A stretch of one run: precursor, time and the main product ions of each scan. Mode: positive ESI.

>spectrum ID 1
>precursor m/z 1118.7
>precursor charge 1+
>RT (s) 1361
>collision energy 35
#mz	rel_int
1060.9	1.000
893.3	0.795
580.4	0.617
1082.1	0.310
1100.2	0.299
506.2	0.298

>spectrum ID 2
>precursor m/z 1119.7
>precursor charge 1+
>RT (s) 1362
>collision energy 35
#mz	rel_int
701.7	1.000
920.0	0.992
1023.1	0.926
957.5	0.835
1041.4	0.695
500.6	0.679
1101.3	0.610
756.2	0.596
655.2	0.296
1055.9	0.283
1065.3	0.129

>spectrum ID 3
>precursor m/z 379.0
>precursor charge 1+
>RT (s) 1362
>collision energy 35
#mz	rel_int
311.0	1.000
310.0	0.321

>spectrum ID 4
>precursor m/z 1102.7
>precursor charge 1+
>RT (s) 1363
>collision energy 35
#mz	rel_int
665.3	1.000
666.4	0.642
1084.5	0.375
647.3	0.289
1044.4	0.215
485.3	0.203
892.5	0.173
648.2	0.161
1083.5	0.158
486.3	0.147
608.3	0.067
971.6	0.067
607.2	0.061
893.5	0.059
1043.4	0.054
339.4	0.054
745.3	0.052
891.5	0.048
1074.3	0.044
970.6	0.044
505.3	0.042
874.5	0.041

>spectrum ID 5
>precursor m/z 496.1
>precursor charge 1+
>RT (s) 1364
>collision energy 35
#mz	rel_int
367.0	1.000
221.1	0.109
237.9	0.066

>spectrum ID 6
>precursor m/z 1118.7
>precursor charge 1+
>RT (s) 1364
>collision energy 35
#mz	rel_int
1103.7	1.000
1082.4	0.985
956.1	0.287
825.7	0.188
1060.7	0.176
1100.3	0.154
610.4	0.108
522.7	0.084
666.4	0.075
1075.4	0.063
720.2	0.054

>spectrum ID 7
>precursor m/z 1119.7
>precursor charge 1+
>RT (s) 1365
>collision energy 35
#mz	rel_int
798.0	1.000
1018.0	0.758
1075.2	0.551
909.6	0.523
1087.6	0.439
734.2	0.260
946.9	0.236

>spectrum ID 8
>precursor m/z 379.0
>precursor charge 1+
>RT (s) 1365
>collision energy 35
#mz	rel_int
311.0	1.000
310.0	0.341

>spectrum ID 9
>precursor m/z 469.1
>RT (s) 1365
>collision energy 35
#mz	rel_int
340.1	1.000
211.1	0.061
265.1	0.036

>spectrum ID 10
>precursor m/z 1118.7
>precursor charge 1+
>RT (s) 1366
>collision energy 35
#mz	rel_int
881.3	1.000
893.2	0.959
1027.0	0.341
878.1	0.246
760.5	0.224
667.7	0.174
892.2	0.146
1097.2	0.051

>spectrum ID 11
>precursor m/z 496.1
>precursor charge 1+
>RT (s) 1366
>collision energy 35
#mz	rel_int
367.0	1.000
221.0	0.124
238.0	0.090

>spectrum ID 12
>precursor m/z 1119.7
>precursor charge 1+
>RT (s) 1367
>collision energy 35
#mz	rel_int
991.3	1.000
751.0	0.437
1062.4	0.388
1059.7	0.327
1101.4	0.230
894.3	0.197

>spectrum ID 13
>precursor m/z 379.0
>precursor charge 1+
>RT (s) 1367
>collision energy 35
#mz	rel_int
311.0	1.000
310.2	0.436

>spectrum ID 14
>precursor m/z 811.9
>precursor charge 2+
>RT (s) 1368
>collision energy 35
#mz	rel_int
736.8	1.000
737.4	0.625
680.3	0.538
681.0	0.279
1165.5	0.224
788.3	0.158
789.0	0.157
1066.5	0.111
793.8	0.111
723.5	0.110
666.3	0.106
1164.5	0.097
1166.6	0.094
802.3	0.092
722.8	0.087
1222.6	0.084
667.0	0.069
728.2	0.063
995.5	0.062
794.6	0.048
1065.4	0.044
1223.6	0.035

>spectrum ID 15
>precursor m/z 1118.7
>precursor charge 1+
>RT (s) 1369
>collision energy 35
#mz	rel_int
1075.9	1.000
1084.3	0.384
599.2	0.356
956.5	0.204
938.5	0.151
1100.3	0.106
970.5	0.043

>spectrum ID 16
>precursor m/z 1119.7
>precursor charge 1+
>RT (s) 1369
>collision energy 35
#mz	rel_int
463.5	1.000
876.9	0.655
1101.1	0.582
1057.4	0.533
667.8	0.312
985.2	0.214
663.3	0.206
598.7	0.142
939.4	0.127
433.1	0.124

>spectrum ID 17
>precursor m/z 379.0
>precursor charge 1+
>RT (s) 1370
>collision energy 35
#mz	rel_int
311.0	1.000
310.1	0.384

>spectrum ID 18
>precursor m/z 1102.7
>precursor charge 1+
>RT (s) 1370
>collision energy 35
#mz	rel_int
665.2	1.000
666.3	0.880
1084.6	0.505
1044.5	0.332
647.3	0.302
648.2	0.257
485.3	0.231
486.3	0.212
1043.5	0.129
989.6	0.117
607.3	0.112
1083.5	0.108
971.5	0.102
892.4	0.098
339.2	0.094
608.5	0.074
893.4	0.057
504.4	0.056
487.3	0.054
1074.6	0.050
891.6	0.049
746.3	0.040

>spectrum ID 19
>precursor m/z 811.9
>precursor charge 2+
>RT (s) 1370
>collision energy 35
#mz	rel_int
736.8	1.000
680.3	0.489
737.5	0.447
681.0	0.213
1165.6	0.206
666.4	0.185
788.4	0.180
789.0	0.136
722.8	0.110
802.2	0.096
1066.5	0.088
793.7	0.081
1164.5	0.079
1166.6	0.074
1222.5	0.065
723.6	0.058
728.5	0.053
1223.5	0.051
1065.6	0.046
794.3	0.040
995.5	0.037

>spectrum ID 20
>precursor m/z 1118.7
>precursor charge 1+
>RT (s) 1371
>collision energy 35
#mz	rel_int
968.4	1.000
1073.7	0.843
746.6	0.329
676.5	0.214
500.6	0.200
605.3	0.143
621.0	0.143
1083.7	0.071

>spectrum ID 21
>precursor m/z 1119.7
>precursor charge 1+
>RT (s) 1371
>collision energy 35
#mz	rel_int
1100.7	1.000
957.4	0.577
615.3	0.478
983.1	0.293
672.7	0.274
578.1	0.232
1080.9	0.205
890.6	0.137
671.9	0.116
722.9	0.103
1091.4	0.055

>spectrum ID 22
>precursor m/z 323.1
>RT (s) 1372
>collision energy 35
#mz	rel_int
306.0	1.000

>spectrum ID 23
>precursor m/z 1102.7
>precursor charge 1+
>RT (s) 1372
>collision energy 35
#mz	rel_int
665.2	1.000
666.3	0.533
647.3	0.322
1084.7	0.257
1083.6	0.252
485.3	0.248
648.4	0.204
1044.5	0.180
486.2	0.179
1043.5	0.155
892.4	0.092
891.6	0.083
607.3	0.083
504.3	0.081
339.2	0.074
988.5	0.046
970.5	0.046
608.2	0.044
834.4	0.038
632.3	0.037
487.4	0.036
391.2	0.035

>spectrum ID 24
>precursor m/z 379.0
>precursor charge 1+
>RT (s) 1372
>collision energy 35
#mz	rel_int
311.0	1.000
310.1	0.438

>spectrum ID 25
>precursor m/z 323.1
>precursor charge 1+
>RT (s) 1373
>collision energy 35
#mz	rel_int
306.0	1.000

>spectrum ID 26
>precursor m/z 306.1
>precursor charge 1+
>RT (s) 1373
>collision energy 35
#mz	rel_int
130.1	1.000

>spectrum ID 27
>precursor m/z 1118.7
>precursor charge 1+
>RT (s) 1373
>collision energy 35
#mz	rel_int
1091.8	1.000
974.7	0.573
1087.2	0.563
904.2	0.390
681.7	0.328
938.0	0.268
820.6	0.250
923.6	0.229
641.0	0.168
1075.7	0.161
668.4	0.154
775.9	0.151

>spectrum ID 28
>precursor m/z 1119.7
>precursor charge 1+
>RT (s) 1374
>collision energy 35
#mz	rel_int
961.1	1.000
963.0	0.416
604.4	0.377
923.0	0.243
666.2	0.135
1100.6	0.133
1091.7	0.132
821.3	0.119
1019.6	0.113
641.5	0.104
458.0	0.065
443.4	0.042

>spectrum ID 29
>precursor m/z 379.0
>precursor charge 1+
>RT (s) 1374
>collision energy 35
#mz	rel_int
311.0	1.000
310.0	0.306

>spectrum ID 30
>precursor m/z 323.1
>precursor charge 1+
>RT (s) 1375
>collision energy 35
#mz	rel_int
306.0	1.000

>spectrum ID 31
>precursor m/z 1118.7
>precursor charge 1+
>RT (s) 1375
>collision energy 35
#mz	rel_int
1080.2	1.000
682.6	0.929
951.4	0.540

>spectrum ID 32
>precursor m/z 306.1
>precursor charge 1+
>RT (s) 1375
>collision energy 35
#mz	rel_int
130.1	1.000

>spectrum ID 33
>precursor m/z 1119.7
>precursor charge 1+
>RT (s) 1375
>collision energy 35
#mz	rel_int
814.8	1.000
1099.1	0.804
812.3	0.786
1031.9	0.779
895.0	0.559
561.2	0.453
1073.4	0.363
442.4	0.241
751.3	0.211

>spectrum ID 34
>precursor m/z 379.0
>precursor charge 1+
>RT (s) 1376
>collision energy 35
#mz	rel_int
311.0	1.000
310.0	0.390

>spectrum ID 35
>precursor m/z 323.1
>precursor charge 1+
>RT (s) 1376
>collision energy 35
#mz	rel_int
306.0	1.000

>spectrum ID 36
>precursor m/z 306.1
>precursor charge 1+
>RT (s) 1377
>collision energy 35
#mz	rel_int
130.1	1.000

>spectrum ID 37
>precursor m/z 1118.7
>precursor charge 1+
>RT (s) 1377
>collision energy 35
#mz	rel_int
908.5	1.000
1052.3	0.818
759.5	0.788
894.2	0.308
640.5	0.201
428.3	0.155
401.1	0.125

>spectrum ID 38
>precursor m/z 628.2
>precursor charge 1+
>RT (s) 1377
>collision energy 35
#mz	rel_int
609.3	1.000
415.3	0.515
610.4	0.386
414.3	0.246
448.1	0.165
546.8	0.141
413.3	0.095
383.2	0.082
397.4	0.073
584.4	0.062
611.5	0.059
416.2	0.059
453.7	0.054
396.4	0.042
595.3	0.041
436.2	0.037
463.2	0.036
370.8	0.036
465.1	0.035
582.2	0.034
395.3	0.033
232.3	0.033

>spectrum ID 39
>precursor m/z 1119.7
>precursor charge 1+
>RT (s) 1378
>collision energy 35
#mz	rel_int
846.6	1.000
724.9	0.763
921.2	0.668
314.6	0.482
1087.7	0.417
906.7	0.399
857.6	0.337
1008.9	0.308
885.8	0.242
843.3	0.241
1091.3	0.199
900.9	0.191
939.3	0.116
731.4	0.099
840.1	0.074

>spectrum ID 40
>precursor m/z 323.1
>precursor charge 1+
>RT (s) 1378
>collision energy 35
#mz	rel_int
306.0	1.000

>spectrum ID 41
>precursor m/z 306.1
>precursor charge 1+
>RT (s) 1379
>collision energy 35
#mz	rel_int
130.1	1.000

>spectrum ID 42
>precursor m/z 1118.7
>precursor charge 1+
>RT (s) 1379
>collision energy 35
#mz	rel_int
894.3	1.000
809.3	0.148
1058.4	0.133
986.6	0.089
920.5	0.085
1064.1	0.040

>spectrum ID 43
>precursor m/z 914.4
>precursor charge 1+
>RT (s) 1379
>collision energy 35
#mz	rel_int
752.4	1.000
820.9	0.907
878.5	0.411
586.3	0.325
725.4	0.279
799.0	0.263
734.0	0.258
767.3	0.232
702.2	0.190
653.9	0.174
301.3	0.165
452.6	0.162
572.6	0.118
317.3	0.113
753.3	0.103
646.9	0.092
766.6	0.067
308.3	0.066
625.3	0.061
718.4	0.061

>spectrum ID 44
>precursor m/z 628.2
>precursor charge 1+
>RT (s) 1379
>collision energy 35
#mz	rel_int
609.4	1.000
415.3	0.562
610.4	0.312
414.3	0.249
608.7	0.193
448.0	0.159
594.9	0.093
413.3	0.086
416.4	0.065
321.5	0.064
447.3	0.060
383.7	0.059
382.7	0.057
381.2	0.056
522.9	0.049
517.7	0.049
426.3	0.047
188.2	0.045
595.6	0.044
530.6	0.044
419.7	0.043
244.3	0.042

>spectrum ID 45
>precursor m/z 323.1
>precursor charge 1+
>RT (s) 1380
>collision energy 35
#mz	rel_int
306.0	1.000

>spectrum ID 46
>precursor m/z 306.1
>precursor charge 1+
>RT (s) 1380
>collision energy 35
#mz	rel_int
130.1	1.000

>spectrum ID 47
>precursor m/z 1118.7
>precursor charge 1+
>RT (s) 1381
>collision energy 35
#mz	rel_int
1100.2	1.000
1082.5	0.593
956.2	0.451
893.7	0.228
640.1	0.191
1014.1	0.168
794.0	0.102

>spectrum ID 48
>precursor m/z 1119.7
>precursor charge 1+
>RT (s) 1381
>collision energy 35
#mz	rel_int
895.5	1.000
888.0	0.773
963.1	0.620
1102.2	0.517
747.3	0.499
545.7	0.278

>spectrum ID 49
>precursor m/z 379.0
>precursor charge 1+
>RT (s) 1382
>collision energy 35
#mz	rel_int
311.0	1.000
310.0	0.329

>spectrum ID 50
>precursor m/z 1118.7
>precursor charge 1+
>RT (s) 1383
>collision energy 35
#mz	rel_int
1005.9	1.000
919.5	0.906
578.1	0.619
894.5	0.451
667.2	0.165
848.0	0.119

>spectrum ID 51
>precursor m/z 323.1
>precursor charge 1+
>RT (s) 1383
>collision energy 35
#mz	rel_int
306.1	1.000

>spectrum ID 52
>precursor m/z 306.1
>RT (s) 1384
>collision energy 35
#mz	rel_int
130.1	1.000

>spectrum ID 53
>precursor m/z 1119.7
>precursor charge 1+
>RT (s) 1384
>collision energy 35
#mz	rel_int
1086.9	1.000
893.7	0.924
957.9	0.641
747.2	0.590
769.6	0.208

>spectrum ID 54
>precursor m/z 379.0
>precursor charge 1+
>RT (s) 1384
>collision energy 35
#mz	rel_int
311.0	1.000
310.0	0.330

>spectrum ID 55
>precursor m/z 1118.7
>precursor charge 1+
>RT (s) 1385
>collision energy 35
#mz	rel_int
776.0	1.000
1091.5	0.853
732.4	0.680
499.4	0.572
790.1	0.571
599.2	0.495
549.2	0.339
728.8	0.318
551.2	0.214
1057.4	0.174

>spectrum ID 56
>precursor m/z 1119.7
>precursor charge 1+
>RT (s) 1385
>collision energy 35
#mz	rel_int
816.5	1.000
833.4	0.773
1031.1	0.734
1008.7	0.398
1060.1	0.383
1044.3	0.313
881.8	0.307
1061.6	0.291
997.7	0.276
473.6	0.209
811.0	0.179
1074.2	0.171
786.6	0.144
1083.0	0.134
583.7	0.074

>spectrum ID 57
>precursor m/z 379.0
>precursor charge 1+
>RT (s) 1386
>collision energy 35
#mz	rel_int
311.0	1.000
310.0	0.298

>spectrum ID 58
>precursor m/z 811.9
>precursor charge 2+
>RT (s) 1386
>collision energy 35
#mz	rel_int
737.0	1.000
680.2	0.305
681.0	0.174
1165.6	0.146
723.1	0.125
666.3	0.109
788.4	0.094
737.9	0.084
789.0	0.077
793.7	0.060
1222.6	0.058
667.1	0.055
1164.6	0.054
802.6	0.049
1066.5	0.047
1166.6	0.046
728.2	0.043
1065.5	0.039
1223.7	0.037

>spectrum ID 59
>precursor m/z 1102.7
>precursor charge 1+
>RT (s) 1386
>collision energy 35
#mz	rel_int
665.3	1.000
666.3	0.611
1084.7	0.326
647.3	0.319
648.4	0.273
485.3	0.231
486.3	0.229
1044.6	0.213
1083.7	0.190
1043.4	0.153
892.4	0.111
504.3	0.084
339.1	0.081
607.3	0.080
971.5	0.063
891.4	0.061
608.3	0.059
632.3	0.051
893.5	0.048
514.4	0.047
487.4	0.047
372.3	0.044

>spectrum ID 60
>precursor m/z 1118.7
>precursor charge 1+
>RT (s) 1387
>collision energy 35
#mz	rel_int
647.4	1.000
1099.4	0.994
735.2	0.878
1084.6	0.707
1074.6	0.648
1100.8	0.465
359.9	0.209
648.2	0.208
668.4	0.150
472.1	0.150

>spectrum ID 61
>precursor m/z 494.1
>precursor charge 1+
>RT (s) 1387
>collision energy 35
#mz	rel_int
365.0	1.000
231.0	0.131
177.1	0.107
419.1	0.100
209.0	0.067
306.1	0.053

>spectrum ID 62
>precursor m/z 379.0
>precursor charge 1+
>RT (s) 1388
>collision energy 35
#mz	rel_int
311.0	1.000
309.9	0.311

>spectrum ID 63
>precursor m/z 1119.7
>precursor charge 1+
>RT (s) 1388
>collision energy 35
#mz	rel_int
869.4	1.000
963.1	0.825
957.6	0.613
895.2	0.448
795.5	0.407
1101.8	0.368
995.6	0.320
811.8	0.281
1033.2	0.267
520.2	0.241
919.9	0.193
1101.2	0.183
736.6	0.156
1008.2	0.115

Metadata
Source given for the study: Brassica oleracea var. capitata
Acquired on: LTQ-FT (Thermo Fisher Scientific)
Sample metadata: treatment: 6t compost; organism: Brassica oleracea var. capitata; cultivar: YR Seisyun
Project: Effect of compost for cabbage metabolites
